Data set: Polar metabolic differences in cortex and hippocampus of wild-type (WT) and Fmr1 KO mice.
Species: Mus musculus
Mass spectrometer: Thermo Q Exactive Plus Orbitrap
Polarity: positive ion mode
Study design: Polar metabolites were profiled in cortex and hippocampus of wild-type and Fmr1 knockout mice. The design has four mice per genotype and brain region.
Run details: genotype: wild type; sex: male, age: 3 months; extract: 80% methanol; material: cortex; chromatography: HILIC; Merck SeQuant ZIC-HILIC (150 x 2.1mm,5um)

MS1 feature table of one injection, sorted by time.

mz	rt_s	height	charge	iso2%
118.096	350	9.4e4	-	-
83.050	350	7.4e4	-	-
219.174	350	7.3e4	-	-
85.048	350	7.0e4	-	-
249.152	352	3.1e5	-	-
150.065	352	1.5e5	-	-
473.177	353	6.5e5	1	-
102.055	353	5.1e5	-	-
131.053	353	3.0e5	-	-
176.001	353	1.8e5	-	-
151.058	353	1.6e5	-	-
137.099	353	1.4e5	-	-
147.169	353	8.5e4	-	-
156.042	355	4.3e5	-	-
146.060	355	4.3e5	-	-
681.811	355	2.3e5	-	-
479.149	355	2.0e5	-	-
98.097	355	2.0e5	-	-
170.060	355	1.2e5	-	-
159.149	355	7.4e4	-	-
161.092	355	7.0e4	-	-
284.134	355	6.8e4	-	-
172.112	356	3.2e5	-	-
132.081	356	1.5e5	-	-
542.329	356	1.3e5	-	-
112.087	356	9.4e4	-	-
118.089	357	4.6e5	-	-
129.066	357	4.2e5	-	-
126.066	357	3.7e5	-	-
159.092	357	2.4e5	-	-
313.052	357	1.7e5	-	-
116.107	357	1.4e5	-	-
125.071	357	9.6e4	-	-
156.138	357	6.6e4	-	-
103.956	359	5.7e5	-	-
144.102	359	5.7e5	-	-
279.093	359	5.5e5	-	-
183.186	359	5.2e5	-	-
194.085	359	5.2e5	-	-
168.069	359	5.0e5	-	-
